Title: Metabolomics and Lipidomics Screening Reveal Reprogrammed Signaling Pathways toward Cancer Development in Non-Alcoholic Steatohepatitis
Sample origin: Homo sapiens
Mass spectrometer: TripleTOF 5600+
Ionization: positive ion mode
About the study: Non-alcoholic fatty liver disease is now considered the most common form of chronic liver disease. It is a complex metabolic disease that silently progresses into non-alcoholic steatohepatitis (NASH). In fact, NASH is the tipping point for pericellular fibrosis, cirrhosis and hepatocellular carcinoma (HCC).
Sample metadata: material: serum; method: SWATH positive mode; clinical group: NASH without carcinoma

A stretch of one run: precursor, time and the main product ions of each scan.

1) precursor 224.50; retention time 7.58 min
85.0260: 22.4
93.0693: 24.7
129.0669: 22.5
149.0226: 100.0
159.0634: 36.3
165.0518: 31.1
177.0533: 21.2
188.0677: 19.2
205.1597: 59.3
207.0305: 19.3
215.1313: 35.0
217.1009: 19.7
219.1734: 23.1
220.1793: 40.0

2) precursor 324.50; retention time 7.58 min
152.1065: 24.4
189.0926: 26.8
197.9271: 22.9
220.1705: 29.0
237.1575: 26.0
261.1039: 47.0
277.1467: 39.3
295.1578: 22.4
301.1361: 23.2
304.1462: 51.3
305.1488: 30.1
305.2157: 26.3
321.1318: 31.6
322.2117: 100.0

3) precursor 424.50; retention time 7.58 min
89.0593: 32.2
133.0852: 68.7
134.0885: 6.3
177.1116: 39.3
185.1185: 8.0
221.1388: 12.9
265.1649: 7.8
309.1905: 6.2
327.2027: 8.6
371.2288: 11.4
409.1824: 16.2
415.2533: 100.0
416.2604: 55.8
417.2586: 13.5

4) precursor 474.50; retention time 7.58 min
453.2097: 100.0
454.2160: 48.1
455.2147: 40.7
456.2173: 8.2
459.2938: 3.5
460.3064: 4.2

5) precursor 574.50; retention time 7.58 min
471.2975: 29.2
543.3437: 21.3
551.8555: 26.8
552.3210: 38.3
554.3314: 20.4
555.3293: 23.3
556.3500: 100.0
557.3627: 30.7
559.2875: 60.8
560.3013: 44.0
562.3197: 21.1
568.2874: 41.8
571.3515: 20.6
572.3552: 36.0

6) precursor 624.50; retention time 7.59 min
355.0706: 49.5
574.3560: 18.0
598.3633: 14.3
607.3811: 15.7
608.3553: 14.9
610.1828: 73.1
610.3271: 16.3
611.1829: 50.8
612.1790: 37.7
612.3179: 100.0
613.1852: 22.2
613.3225: 49.4
614.2989: 22.9
616.3627: 34.2

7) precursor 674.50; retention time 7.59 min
429.0921: 44.2
651.3772: 59.5
651.8845: 38.7
652.3654: 66.1
653.3914: 82.9
654.3367: 68.2
655.3680: 48.3
656.3575: 87.4
660.4124: 36.9
663.8972: 35.7
667.4235: 70.0
668.3661: 80.8
670.3577: 100.0
671.3640: 52.0

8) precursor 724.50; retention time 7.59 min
642.3892: 9.9
643.3712: 10.2
685.4261: 20.5
705.4048: 19.2
706.4095: 11.2
707.4082: 100.0
708.4114: 49.4
709.4246: 35.7
711.3964: 14.6
712.4357: 19.8
713.4254: 10.4
715.3893: 16.2
721.3882: 23.5
722.3887: 11.1

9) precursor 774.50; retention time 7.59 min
750.4254: 26.3
751.4357: 38.3
753.4026: 90.3
754.4058: 43.7
755.4025: 18.7
756.4380: 17.2
759.2300: 17.8
760.2236: 15.9
763.4269: 20.4
764.4398: 16.2
765.4029: 100.0
766.4030: 53.8
767.4243: 95.4
768.4243: 63.3

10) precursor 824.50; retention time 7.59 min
802.4641: 57.0
804.4321: 77.0
806.4879: 84.8
807.4554: 97.4
808.4502: 87.6
808.5057: 85.1
809.5029: 100.0
810.4666: 57.4
812.4125: 57.4
816.4568: 95.6
817.4603: 55.2
818.4850: 75.3
819.5116: 57.9
820.4186: 65.7

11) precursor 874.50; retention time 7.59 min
274.0940: 13.5
836.4955: 10.3
838.5035: 49.1
839.4969: 15.5
852.5047: 10.6
854.4969: 36.9
855.4963: 13.0
856.4965: 11.7
860.4880: 100.0
861.4901: 57.7
862.4955: 28.1
864.4776: 28.6
865.4742: 11.2
874.4927: 11.8

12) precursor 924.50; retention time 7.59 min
903.5288: 41.0
905.4850: 88.9
905.6902: 28.5
906.5074: 61.7
906.5525: 33.3
907.5333: 30.1
908.4901: 100.0
909.4746: 68.3
910.4542: 44.5
911.4575: 26.9
918.4952: 34.9
919.5319: 36.6
920.5210: 40.0
921.5327: 31.9

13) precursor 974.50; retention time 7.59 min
950.5787: 16.5
951.5634: 16.5
953.5078: 17.8
953.8503: 34.2
954.1778: 29.1
954.5164: 13.9
955.2214: 15.8
959.5335: 17.2
960.5345: 14.5
961.5178: 26.5
962.5189: 19.2
963.5720: 14.6
971.5601: 100.0
972.5557: 43.4

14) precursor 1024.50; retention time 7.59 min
894.2925: 17.3
1000.5456: 17.1
1001.5800: 30.4
1002.5381: 21.9
1003.5484: 100.0
1004.5362: 72.0
1005.5396: 88.0
1006.5442: 67.3
1007.5405: 29.2
1013.5708: 18.4
1017.5351: 20.8
1020.5342: 36.8
1021.5592: 23.4
1022.5045: 30.7

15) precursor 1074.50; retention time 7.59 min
1050.5536: 30.6
1054.4203: 30.6
1055.5934: 26.9
1056.6226: 53.6
1059.9993: 23.0
1060.6732: 53.8
1064.8694: 100.0
1066.5568: 23.1
1067.7607: 30.8
1069.1964: 23.1
1070.6176: 58.1
1072.2371: 23.2
1072.5525: 30.9
1072.6274: 30.9

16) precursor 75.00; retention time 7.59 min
51.0228: 5.5
53.0018: 5.3
59.0490: 100.0
60.0432: 8.7
60.0801: 5.7
61.0376: 18.5
68.0489: 6.4
69.0431: 17.5
70.0417: 3.6
70.0650: 4.0
72.0783: 5.8
73.0648: 4.4

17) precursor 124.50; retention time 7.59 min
55.0537: 9.1
58.0645: 70.6
59.0495: 38.4
59.0715: 21.6
65.0385: 15.1
70.0641: 10.8
72.0786: 19.8
73.0633: 22.0
77.0385: 9.6
91.0530: 11.3
109.0714: 10.3
114.0637: 9.6
118.0851: 100.0
121.0318: 16.4

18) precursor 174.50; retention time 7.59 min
59.0488: 22.9
70.0647: 28.9
73.0648: 23.3
77.0374: 32.5
84.9586: 33.2
105.0337: 66.4
105.0682: 33.5
117.0679: 25.2
120.0795: 29.5
135.0442: 40.8
149.0226: 60.5
162.1124: 100.0
163.0388: 27.3
163.1175: 22.1

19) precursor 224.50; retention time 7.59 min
85.0284: 21.9
93.0711: 25.8
149.0230: 89.5
159.0659: 51.2
163.0761: 27.0
165.0568: 34.3
177.0569: 21.5
188.0713: 31.3
205.1587: 100.0
206.1613: 36.6
207.1738: 22.2
217.1091: 32.4
219.1762: 34.3
220.1814: 58.2

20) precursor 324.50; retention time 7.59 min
133.0874: 21.3
152.1045: 22.8
189.0969: 23.1
220.1670: 26.4
237.1607: 35.5
261.1032: 55.5
277.1486: 35.7
295.1541: 32.8
301.1419: 31.4
304.1447: 56.8
304.2039: 26.4
305.1406: 36.7
311.1449: 28.9
322.2121: 100.0

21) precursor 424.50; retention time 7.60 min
89.0596: 31.7
133.0856: 72.8
134.0900: 6.2
177.1121: 39.8
178.1156: 6.5
221.1396: 12.7
265.1650: 7.6
309.1912: 6.6
327.2028: 10.9
371.2286: 12.0
409.1839: 13.3
415.2539: 100.0
416.2595: 60.1
417.2600: 13.9

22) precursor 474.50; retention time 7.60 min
453.2103: 100.0
454.2162: 40.1
455.2141: 23.9
456.2182: 5.9
460.3050: 4.0

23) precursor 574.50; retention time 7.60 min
386.2457: 30.3
471.3035: 26.5
552.3225: 32.8
555.3331: 31.1
556.3526: 100.0
557.3533: 31.3
558.3572: 23.8
559.2906: 83.6
560.2925: 43.5
560.8127: 22.0
561.3032: 27.2
568.2908: 43.2
570.3634: 33.9
572.3470: 43.3

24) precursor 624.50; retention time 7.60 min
221.0846: 18.1
355.0721: 37.7
586.3670: 18.5
601.3720: 17.8
610.1837: 55.0
610.3189: 44.2
611.1866: 30.1
612.1760: 28.9
612.3182: 100.0
613.3249: 67.9
614.3158: 36.7
616.3713: 25.2
617.3527: 24.6
618.3834: 17.3

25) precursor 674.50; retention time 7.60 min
429.0882: 54.4
652.3685: 67.9
653.4006: 54.6
654.3230: 77.6
655.3914: 43.1
656.3452: 98.0
660.3664: 36.6
665.3914: 46.1
667.4134: 82.5
668.3492: 41.6
668.4200: 74.6
670.3745: 100.0
671.3760: 40.7
672.3510: 41.8

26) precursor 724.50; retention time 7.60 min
642.3947: 16.0
667.4099: 15.4
685.4308: 39.1
686.4368: 13.4
697.4247: 24.5
705.3884: 16.9
707.4140: 100.0
708.4128: 46.9
709.4191: 34.8
710.4235: 10.8
711.4142: 14.2
715.3994: 11.0
721.3730: 22.2
722.3799: 9.8

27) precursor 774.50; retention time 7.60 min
727.4349: 17.1
750.4286: 27.8
751.4296: 22.8
752.4368: 16.7
753.3911: 76.2
754.4006: 23.3
755.4254: 18.8
757.4543: 15.6
765.3990: 100.0
766.4015: 44.0
767.4324: 97.9
767.8854: 12.2
768.4280: 52.7
769.4211: 24.2

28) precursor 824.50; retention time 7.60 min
753.4465: 45.4
794.4881: 45.5
803.4514: 28.8
804.4523: 34.7
806.4771: 58.7
808.4838: 100.0
808.9896: 24.0
809.5024: 69.9
810.4933: 64.0
816.4669: 94.3
818.4814: 36.3
819.4633: 24.1
820.4874: 72.7
822.4811: 48.6

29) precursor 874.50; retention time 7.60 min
274.0931: 18.7
702.3900: 9.3
836.4484: 8.5
838.5125: 16.2
839.5088: 19.1
852.5239: 8.0
854.5178: 10.9
855.5202: 12.6
860.4902: 100.0
861.4889: 60.8
862.5082: 23.7
863.5012: 9.2
864.4832: 13.2
871.6993: 7.2

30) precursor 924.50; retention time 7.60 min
901.4635: 35.1
902.5853: 39.6
903.4876: 42.5
904.9579: 57.5
905.4890: 66.1
906.5187: 73.4
908.4934: 100.0
909.4736: 67.7
910.4359: 38.2
914.4471: 44.2
915.5341: 39.8
916.4927: 38.1
920.4953: 40.0
922.4998: 62.3

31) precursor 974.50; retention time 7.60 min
950.5628: 10.0
953.2372: 11.7
953.5282: 28.0
953.8541: 33.0
954.1970: 28.2
954.5225: 33.3
954.8553: 15.2
959.5181: 9.3
959.5620: 12.5
960.5754: 8.8
961.1946: 13.6
961.5355: 37.5
971.5674: 100.0
972.5657: 66.2

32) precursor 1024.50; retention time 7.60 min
1001.1103: 28.6
1001.5625: 17.5
1002.5595: 34.9
1003.5405: 69.0
1004.5054: 23.7
1004.5490: 20.5
1005.5468: 100.0
1006.5076: 16.4
1006.5696: 24.7
1008.5648: 18.6
1015.5892: 24.9
1020.5543: 22.8
1021.2147: 20.6
1021.5728: 28.9

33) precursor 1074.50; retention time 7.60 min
1053.5857: 73.8
1054.5852: 57.5
1056.6196: 95.0
1057.5637: 82.2
1058.5881: 74.6
1060.6935: 82.3
1061.5552: 78.5
1061.7195: 65.9
1064.5466: 66.0
1069.2820: 66.1
1069.5580: 100.0
1070.5790: 49.6
1071.2850: 50.0
1074.4901: 74.6

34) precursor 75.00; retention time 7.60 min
53.0022: 11.1
55.0560: 4.4
56.0526: 5.0
58.0647: 5.5
59.0507: 100.0
60.0525: 11.6
60.0794: 4.0
61.0274: 8.3
61.0403: 10.5
65.0456: 5.7
69.0452: 11.1

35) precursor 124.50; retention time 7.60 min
58.0635: 71.7
59.0481: 32.6
59.0712: 12.6
65.0380: 14.5
70.0644: 13.7
72.0811: 14.9
73.0643: 25.8
84.0797: 10.3
91.0531: 13.2
93.0555: 18.6
106.0630: 12.4
118.0860: 100.0
119.0886: 11.0
121.0312: 11.2

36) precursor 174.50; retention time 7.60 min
59.0500: 32.5
70.0661: 35.2
73.0645: 41.0
77.0386: 39.4
91.0536: 30.6
103.0411: 35.0
105.0362: 47.6
105.0705: 44.2
120.0818: 36.0
135.0436: 59.7
149.0235: 83.3
152.0684: 40.6
162.1123: 100.0
163.0404: 44.9

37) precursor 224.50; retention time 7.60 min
85.0278: 19.7
93.0697: 32.3
111.1172: 20.7
149.0231: 75.9
158.0268: 20.1
159.0660: 30.3
165.0550: 37.3
177.1302: 27.5
188.0717: 23.4
205.1599: 100.0
206.1634: 23.2
207.0316: 21.5
219.1771: 29.1
220.1821: 28.7

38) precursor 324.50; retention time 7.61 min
133.0855: 25.5
162.0896: 19.6
189.0947: 25.8
237.1579: 27.2
261.1025: 71.3
262.1065: 23.6
277.1458: 33.7
295.1572: 36.6
301.1426: 24.1
304.1448: 41.8
304.1949: 23.6
305.1559: 44.5
321.1148: 19.4
322.2094: 100.0

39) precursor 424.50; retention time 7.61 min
89.0602: 32.2
133.0873: 52.0
134.0913: 6.4
177.1139: 37.9
221.1399: 15.2
265.1668: 7.4
309.1949: 7.1
327.2058: 10.0
371.2307: 12.1
409.1862: 14.6
415.2556: 100.0
416.2616: 59.8
417.2635: 16.0
419.7617: 5.6

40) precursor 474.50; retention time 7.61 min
453.2121: 100.0
454.2185: 30.5
455.2154: 20.5
456.2158: 4.8

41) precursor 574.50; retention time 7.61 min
503.3160: 32.5
552.3138: 53.5
553.3240: 29.1
554.3239: 41.8
556.3467: 100.0
557.3000: 26.5
558.3321: 29.2
559.2886: 69.9
560.2974: 61.2
561.3036: 48.9
568.2787: 46.6
569.3014: 49.3
570.3407: 29.6
572.3495: 39.6

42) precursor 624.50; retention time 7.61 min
355.0701: 22.0
574.3553: 18.8
602.3580: 16.7
610.1798: 60.2
610.3180: 13.6
611.1832: 29.7
611.3345: 13.5
612.1859: 34.6
612.3172: 100.0
613.1833: 12.6
613.3212: 39.8
614.3215: 34.4
616.3494: 16.2
620.3467: 15.9

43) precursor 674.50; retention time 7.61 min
429.0903: 32.0
642.4111: 38.4
652.3672: 48.2
653.4027: 52.0
654.3336: 100.0
656.3464: 68.9
656.4202: 32.3
664.3898: 35.4
665.4193: 28.7
667.4247: 65.8
668.3516: 47.9
668.4133: 34.9
670.3719: 62.2
671.3802: 31.2

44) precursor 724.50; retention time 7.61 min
642.3876: 11.2
685.4351: 23.4
686.4350: 16.0
697.4318: 11.2
698.4337: 11.4
705.4098: 26.4
707.4103: 100.0
708.4132: 39.7
709.4294: 35.5
710.4198: 14.9
711.4272: 14.1
712.4246: 18.5
715.4007: 11.8
721.3896: 21.7

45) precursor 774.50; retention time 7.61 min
750.4344: 23.3
751.4306: 29.3
752.4559: 18.1
753.4022: 69.3
754.4031: 33.9
757.4412: 14.8
758.2087: 13.5
764.4358: 21.2
765.3997: 100.0
766.4067: 52.6
767.4194: 92.7
768.4340: 33.9
769.4069: 28.9
770.4501: 14.9

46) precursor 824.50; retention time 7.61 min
794.5012: 64.0
803.8542: 48.0
806.4531: 66.1
808.4880: 81.3
809.4241: 44.7
809.5012: 61.3
810.4678: 87.8
811.4092: 72.9
812.4833: 72.9
816.4760: 100.0
818.3685: 45.0
818.4848: 63.2
820.4718: 78.3
822.5121: 50.0

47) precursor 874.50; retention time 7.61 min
274.0913: 10.2
838.4965: 45.3
839.5051: 24.0
852.4948: 14.0
853.5118: 11.4
854.4987: 36.4
855.4977: 26.1
860.4896: 100.0
861.4951: 62.6
862.4890: 31.5
863.4955: 11.2
864.4774: 29.1
865.4752: 13.6
874.4919: 8.9

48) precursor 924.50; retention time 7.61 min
901.1979: 41.2
903.5462: 41.1
904.6606: 44.9
904.9374: 45.0
905.5538: 75.3
906.2565: 41.4
906.4615: 82.9
906.5554: 47.2
906.9549: 44.9
907.5025: 79.0
908.4933: 100.0
914.9433: 52.6
917.5195: 81.3
922.4988: 53.3

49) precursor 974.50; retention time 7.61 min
953.5194: 50.8
953.8483: 42.6
954.1901: 39.6
954.5236: 36.9
954.8474: 19.8
960.8325: 13.0
961.1794: 14.1
961.5186: 24.9
962.5266: 20.2
966.5116: 14.8
966.8408: 12.7
968.4885: 14.1
971.5552: 100.0
972.5656: 58.4

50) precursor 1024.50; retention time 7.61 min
995.5073: 27.5
1001.5674: 40.5
1003.5440: 92.1
1004.5460: 35.8
1005.5371: 100.0
1006.5374: 49.7
1008.5593: 14.7
1010.7671: 13.9
1015.5994: 18.4
1017.6572: 13.9
1018.5903: 19.5
1019.5751: 28.8
1020.8402: 16.6
1021.5352: 18.5

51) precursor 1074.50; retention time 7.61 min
1051.9178: 36.7
1052.5684: 41.9
1053.6224: 57.9
1055.6149: 36.7
1055.7000: 42.0
1056.4449: 42.3
1056.5656: 100.0
1059.6267: 36.8
1061.6669: 42.1
1068.6135: 42.4
1070.0911: 42.3
1070.6272: 68.7
1072.5326: 34.6
1072.6246: 56.1

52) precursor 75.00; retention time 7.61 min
53.0024: 13.1
56.0499: 4.0
58.0638: 4.2
59.0510: 100.0
60.0479: 11.9
61.0332: 19.1
65.0357: 4.6
69.0451: 15.8
70.0262: 3.8
70.0669: 3.5
73.0639: 6.8

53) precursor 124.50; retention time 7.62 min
58.0660: 54.6
59.0499: 25.4
59.0719: 13.5
65.0396: 13.0
70.0671: 9.3
72.0817: 9.0
73.0653: 14.1
77.0393: 15.0
91.0544: 8.1
108.0812: 11.0
116.0627: 10.2
118.0878: 100.0
119.0914: 7.7
121.0311: 10.0

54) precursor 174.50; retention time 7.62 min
65.0395: 26.2
73.0633: 24.9
105.0354: 53.7
105.0708: 32.3
120.0811: 31.4
128.0614: 33.0
135.0434: 53.7
149.0225: 100.0
152.1405: 22.3
158.0971: 24.9
162.1112: 92.0
163.0390: 30.0
165.0875: 22.3
170.0935: 36.6

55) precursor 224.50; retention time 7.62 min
145.0979: 25.0
148.0846: 21.8
149.0230: 100.0
159.0662: 40.1
165.0562: 36.7
177.0535: 21.2
188.0749: 25.4
205.1581: 84.6
206.1603: 27.3
214.0888: 22.3
215.1204: 23.9
219.1718: 30.7
220.1834: 46.8
222.1159: 23.8

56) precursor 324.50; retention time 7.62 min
189.0952: 32.2
220.1705: 24.8
261.1027: 52.1
277.1525: 22.4
283.1854: 23.7
297.1858: 33.1
301.1419: 21.2
302.1526: 29.4
304.1437: 43.3
305.1537: 26.9
305.2200: 24.6
319.1288: 22.9
321.1346: 22.4
322.2106: 100.0

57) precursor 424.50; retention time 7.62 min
89.0603: 32.7
133.0869: 55.7
134.0910: 5.2
177.1133: 34.4
178.1160: 5.1
221.1395: 12.7
265.1645: 7.6
309.1924: 6.1
327.2032: 9.2
371.2291: 12.1
409.1850: 10.8
415.2548: 100.0
416.2596: 52.5
417.2617: 13.1

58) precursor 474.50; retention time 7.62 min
434.3035: 3.2
445.1212: 3.6
452.3149: 3.7
453.2110: 100.0
454.2167: 35.9
455.2133: 25.0
456.2163: 5.3
467.1910: 5.8

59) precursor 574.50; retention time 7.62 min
471.2934: 28.4
520.3307: 27.1
552.3179: 45.2
555.3349: 25.3
556.3475: 100.0
557.3451: 28.1
559.2888: 86.4
560.2982: 42.3
561.3079: 27.7
563.3434: 24.4
568.3017: 57.7
569.2932: 40.2
570.3571: 37.9
572.3447: 38.4

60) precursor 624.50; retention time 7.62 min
355.0677: 24.8
574.3627: 17.3
594.3545: 12.4
602.3503: 23.7
610.1839: 54.6
610.3325: 23.4
611.1797: 33.3
612.1816: 28.5
612.3159: 100.0
613.3173: 21.2
614.1927: 12.5
614.3238: 38.2
615.3217: 16.6
616.3669: 23.8

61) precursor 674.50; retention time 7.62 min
429.0913: 54.4
642.3977: 58.6
653.4028: 60.2
654.3733: 99.0
656.3845: 58.1
659.3886: 52.3
660.3824: 65.1
661.3976: 55.8
665.3978: 66.7
667.4176: 100.0
668.3590: 97.6
670.3859: 64.5
671.3844: 60.0
672.3569: 55.2

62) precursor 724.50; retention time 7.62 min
685.4291: 28.4
686.4366: 15.9
697.4331: 25.3
705.4085: 20.5
707.4079: 100.0
708.4118: 48.7
709.4132: 49.9
710.4323: 14.4
711.4193: 23.9
712.4072: 19.9
715.4018: 15.8
715.8894: 19.2
716.3885: 14.9
721.3918: 20.3

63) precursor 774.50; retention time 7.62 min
727.4494: 24.0
750.4175: 38.6
751.4421: 19.9
753.3973: 75.2
754.4205: 37.4
757.4354: 21.9
758.2220: 27.9
759.2238: 20.8
760.2331: 20.4
763.4365: 25.3
765.3976: 85.4
766.4010: 38.0
767.4197: 100.0
768.4346: 46.6

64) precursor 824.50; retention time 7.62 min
753.4352: 29.4
794.4777: 32.9
806.4021: 26.5
806.4442: 30.4
808.4882: 100.0
809.4041: 32.4
809.5038: 39.2
810.4758: 46.1
811.4711: 40.3
816.4623: 26.6
819.4826: 26.6
820.4653: 50.4
821.4759: 38.5
822.4910: 37.5

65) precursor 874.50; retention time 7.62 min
274.0907: 14.0
838.4958: 41.3
839.5200: 20.9
851.4670: 10.9
852.4780: 14.9
854.4960: 32.7
855.5305: 10.5
860.4872: 100.0
861.4855: 48.9
862.4905: 21.2
864.4850: 21.9
865.4913: 9.7
866.4729: 7.0
874.4871: 6.6

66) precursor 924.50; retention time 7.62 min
860.4823: 71.2
880.4712: 47.9
902.4886: 53.0
904.4964: 100.0
905.4568: 60.0
905.5354: 95.8
906.1563: 57.4
906.4868: 86.8
907.4933: 44.3
908.4659: 77.8
909.4998: 75.5
914.4373: 75.6
914.9186: 42.7
919.4478: 53.4

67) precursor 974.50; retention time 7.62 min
949.5581: 16.7
950.5604: 19.6
953.5178: 64.9
953.8452: 88.5
954.1768: 64.4
954.5170: 51.4
954.8418: 20.5
955.1891: 16.4
961.5151: 18.1
966.1798: 15.6
966.5000: 14.0
966.8308: 16.5
971.5477: 100.0
972.5585: 56.3

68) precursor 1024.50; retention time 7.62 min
998.8039: 19.7
1001.5662: 26.4
1002.5244: 23.2
1003.5402: 64.0
1004.5500: 46.4
1005.5323: 100.0
1006.5258: 37.7
1007.5426: 30.0
1008.5438: 17.6
1015.5387: 22.0
1016.5740: 24.3
1017.5499: 33.3
1018.4500: 15.5
1019.5464: 15.5

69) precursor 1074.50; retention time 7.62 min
1050.6519: 43.0
1051.8790: 34.5
1054.5371: 34.5
1055.3536: 60.3
1056.5009: 34.5
1057.1252: 34.5
1057.6215: 100.0
1058.6023: 39.0
1061.5377: 43.2
1064.5951: 60.6
1069.7621: 34.7
1070.1963: 39.4
1072.3413: 61.3
1072.6230: 43.5

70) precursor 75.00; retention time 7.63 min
53.0032: 12.4
55.0548: 4.8
59.0515: 100.0
60.0476: 8.9
60.0799: 9.9
61.0330: 8.6
65.0388: 4.1
69.0452: 16.9
70.0666: 3.8
73.0673: 6.7

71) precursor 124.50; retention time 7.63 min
58.0651: 51.8
59.0499: 35.7
59.0716: 18.5
65.0380: 12.4
70.0658: 12.0
72.0817: 15.9
73.0644: 41.7
77.0396: 17.9
86.0598: 9.6
91.0526: 13.6
93.0350: 9.7
114.0688: 16.5
118.0851: 100.0
121.0297: 17.0

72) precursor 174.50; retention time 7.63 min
73.0660: 36.2
84.9589: 23.6
91.0541: 30.6
120.0807: 20.8
121.0880: 20.8
132.0863: 24.4
133.0653: 31.4
135.0440: 62.5
149.0240: 94.1
158.0950: 21.5
159.0807: 22.3
162.1131: 100.0
163.0429: 35.1
163.1208: 40.8

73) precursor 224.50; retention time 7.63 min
130.0699: 20.5
134.0607: 28.2
149.0240: 100.0
159.0642: 32.4
160.0820: 19.8
161.0972: 29.6
165.0541: 28.3
177.1271: 20.0
188.0688: 22.9
205.1571: 57.9
207.1615: 19.6
217.1086: 28.1
220.1830: 35.7
222.1110: 21.4

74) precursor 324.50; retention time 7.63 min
133.0865: 47.3
189.0990: 42.7
220.1695: 31.1
237.1628: 42.2
249.1613: 28.1
261.1067: 53.9
281.1438: 26.7
295.1584: 28.9
301.1476: 36.3
304.1503: 41.4
305.1525: 51.0
311.1695: 29.7
317.1160: 30.1
322.2178: 100.0

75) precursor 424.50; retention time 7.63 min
89.0600: 31.2
133.0864: 60.9
134.0899: 5.5
177.1134: 35.7
221.1394: 14.5
265.1664: 6.4
309.1906: 6.2
327.2042: 9.5
371.2287: 10.8
409.1860: 13.7
415.2549: 100.0
416.2604: 56.6
417.2620: 14.0
419.7599: 7.3

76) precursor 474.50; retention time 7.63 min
341.0155: 3.4
434.3029: 4.7
452.3120: 4.4
453.2080: 100.0
454.2131: 37.1
455.2116: 20.3
456.2158: 4.9
459.2943: 3.2
460.3061: 3.6
467.1895: 5.5

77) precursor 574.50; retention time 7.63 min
503.3158: 25.0
520.3351: 35.0
552.3198: 49.1
553.3214: 26.3
556.3490: 78.4
557.3578: 22.5
559.2858: 100.0
560.2943: 59.5
561.2861: 24.3
568.2950: 29.9
569.2917: 40.5
570.2954: 23.3
571.3165: 25.5
572.3428: 28.4

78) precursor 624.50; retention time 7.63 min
355.0710: 37.7
574.3599: 19.8
601.3864: 17.9
602.3564: 20.7
605.3453: 15.0
610.1891: 56.6
610.3336: 28.4
611.1827: 34.6
612.1860: 34.7
612.3183: 100.0
613.3221: 38.9
614.3251: 50.6
616.3635: 23.7
620.3462: 19.4

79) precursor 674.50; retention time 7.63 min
429.0912: 29.2
652.3648: 45.7
653.3975: 50.6
654.3419: 100.0
656.3553: 52.1
657.3970: 30.6
658.3729: 29.2
663.4059: 42.7
666.3893: 34.3
667.4152: 63.1
668.3883: 68.0
670.3783: 61.8
671.3908: 35.8
672.3730: 30.2

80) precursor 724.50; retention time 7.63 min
642.3923: 15.0
685.4305: 34.8
697.4267: 22.3
698.4390: 16.0
705.4119: 24.1
707.4067: 100.0
708.4102: 49.7
709.4186: 35.4
710.4268: 19.6
711.4150: 28.4
715.8928: 18.7
720.4280: 19.7
721.3918: 25.0
722.4055: 21.8

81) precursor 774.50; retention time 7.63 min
727.4327: 23.7
750.4224: 27.8
751.4279: 42.5
753.3935: 79.0
754.4005: 48.3
755.4152: 22.8
757.4333: 21.5
763.4232: 24.6
764.4557: 23.6
765.3936: 96.6
766.4017: 46.0
767.4212: 100.0
768.4246: 37.9
769.4233: 22.0

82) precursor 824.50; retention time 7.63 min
735.4298: 36.5
753.4694: 63.5
804.4605: 29.8
805.4550: 38.1
806.4664: 68.3
808.4855: 100.0
809.4836: 69.9
810.4856: 61.7
814.4571: 43.7
815.4338: 46.5
816.4512: 93.5
818.4702: 54.9
820.4937: 49.5
821.5138: 31.7

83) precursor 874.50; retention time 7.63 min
274.0919: 8.3
838.5056: 21.6
839.5018: 15.6
850.4705: 11.0
852.5386: 11.6
853.4681: 7.4
854.5042: 34.5
855.4932: 15.4
860.4910: 100.0
861.4900: 61.6
862.4886: 22.9
863.5035: 7.3
864.4744: 24.9
874.5113: 7.6

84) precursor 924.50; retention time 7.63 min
901.4433: 47.7
903.5187: 38.4
904.5297: 34.2
905.4765: 41.6
906.4811: 58.2
907.2730: 34.1
908.4841: 100.0
909.5104: 91.1
913.4782: 74.2
914.4492: 59.7
915.4275: 35.9
919.5436: 37.5
920.5792: 32.9
922.5058: 54.1

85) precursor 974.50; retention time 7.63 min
953.5076: 37.2
953.8499: 62.9
954.1942: 44.5
954.5189: 27.2
959.5465: 20.0
961.1759: 14.0
961.5157: 23.5
961.8414: 14.3
965.5502: 14.3
966.5107: 20.3
967.5249: 20.8
971.5488: 100.0
972.5544: 56.7
974.5012: 15.8

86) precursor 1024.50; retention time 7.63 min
1000.5321: 20.1
1001.5438: 31.9
1003.5285: 88.6
1004.5566: 25.4
1005.5277: 100.0
1006.5471: 51.4
1007.5385: 28.3
1010.8727: 14.4
1014.5243: 16.0
1017.5424: 17.3
1018.5532: 17.4
1019.5960: 13.1
1020.5410: 16.0
1021.5167: 13.9

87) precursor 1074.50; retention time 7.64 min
112.8954: 58.8
860.3022: 59.3
1051.4943: 70.8
1056.6202: 85.2
1057.6191: 65.7
1058.5875: 56.4
1059.6354: 99.5
1060.6523: 47.3
1062.6274: 94.6
1065.6221: 56.5
1070.5872: 66.4
1071.6843: 56.7
1072.5414: 47.3
1072.5992: 100.0

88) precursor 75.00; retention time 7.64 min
51.0240: 4.9
53.0027: 8.5
53.0374: 5.3
55.0528: 3.8
59.0486: 100.0
60.0436: 3.2
60.0799: 8.7
61.0252: 6.7
61.0369: 11.4
65.0375: 6.2
69.0441: 15.8
72.0819: 5.5

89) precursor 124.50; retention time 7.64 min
55.0536: 10.4
58.0659: 63.9
59.0500: 35.2
59.0723: 21.2
65.0381: 13.2
67.0496: 10.8
70.0654: 12.5
72.0814: 14.2
73.0659: 21.2
77.0394: 14.4
79.0546: 11.8
118.0863: 100.0
119.0907: 10.2
121.0283: 19.3

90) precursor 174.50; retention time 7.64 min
73.0639: 25.9
105.0334: 20.6
105.0703: 18.8
107.0465: 16.6
121.0287: 19.7
123.1203: 17.8
133.0679: 23.2
135.0405: 31.7
149.0242: 53.5
152.0682: 16.5
152.1453: 22.0
162.1109: 100.0
163.0435: 28.1
170.0991: 21.0

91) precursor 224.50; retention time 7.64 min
91.0516: 28.5
93.0697: 35.4
117.0690: 22.9
134.0592: 38.6
140.9983: 25.6
149.0226: 100.0
159.0637: 27.7
161.0968: 26.9
165.0526: 43.9
177.1254: 37.2
188.0703: 43.2
205.1560: 79.6
219.1754: 28.6
220.1806: 35.4
